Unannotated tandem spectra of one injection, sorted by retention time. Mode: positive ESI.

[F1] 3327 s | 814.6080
#m/z	RA
184.0600	1000
185.0869	582
186.1042	792
187.1176	124
209.7810	39
603.5217	34
673.5400	243
716.8389	72
727.7050	37
771.6536	289

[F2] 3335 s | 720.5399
#m/z	RA
280.2010	376
398.2634	183
579.6016	1000

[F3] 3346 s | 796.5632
#m/z	RA
184.0363	502
505.2843	31
527.5533	42
598.5692	37
653.6900	275
654.5995	249
655.7199	1000
698.6973	38
737.6680	90

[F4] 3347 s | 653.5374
#m/z	RA
143.0391	81
145.0707	90
155.0692	92
157.0746	117
159.0758	98
169.0741	120
171.0642	106
172.1209	82
173.0946	105
183.0632	91
185.0787	114
197.1169	86
199.1155	120
201.2298	126
211.1193	102
212.1291	83
267.2635	87
268.2465	101
341.3281	676
342.3212	1000
343.3128	459
368.3153	121

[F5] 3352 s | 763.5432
#m/z	RA
91.0539	38
184.0728	1000
185.0764	291
186.0771	200
280.2974	48
281.3020	39
378.2753	56
385.2729	127
386.2760	148

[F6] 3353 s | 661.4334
#m/z	RA
493.2495	280
549.3119	897
605.3746	1000
661.4371	451

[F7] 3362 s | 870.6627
#m/z	RA
184.1246	425
244.1423	1000
289.1279	240
484.4571	662
498.7612	523
510.4726	940
542.4143	322
574.2743	152
627.6006	509
651.7664	282
665.3446	222
672.5118	361
729.7806	649
807.4474	722
809.7542	447
835.7560	372
851.8566	261
852.7297	648

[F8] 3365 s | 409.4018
#m/z	RA
317.3906	39
335.4011	109
336.3782	33
337.3737	50
355.3425	1000

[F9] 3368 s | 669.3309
#m/z	RA
277.3025	66
283.2055	108
295.2945	845
311.3453	250
340.0976	250
650.5388	30
652.3785	1000

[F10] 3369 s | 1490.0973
#m/z	RA
603.5841	768
604.5791	1000
605.5883	437
744.5253	539
745.6664	718
746.5908	387

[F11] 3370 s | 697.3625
#m/z	RA
185.2216	158
311.3455	207
382.3140	151
415.4852	346
438.5258	222
441.3575	153
450.5439	123
475.1276	170
509.7969	131
551.6113	393
563.6332	259
566.8633	148
567.5803	135
573.6364	248
599.5786	701
639.6480	236
641.5449	151
651.5236	213
660.4800	219
678.5266	172
679.8720	1000
680.5903	636

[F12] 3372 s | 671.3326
#m/z	RA
277.2745	82
295.3330	413
296.2849	140
297.2774	227
339.9558	72
340.9961	47
341.9444	99
653.0717	51
654.2233	1000

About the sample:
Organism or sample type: Mus musculus
Instrument: LTQ Orbitrap Velos
Run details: material: brain cortex; strain: C57BL/6J; treatment: wild-type West Nile virus; method: LC-MS/MS lipidomics, positive mode, C18 150 mm; extract: MPLEx chloroform/methanol, lipid phase; time: 6 days
Study: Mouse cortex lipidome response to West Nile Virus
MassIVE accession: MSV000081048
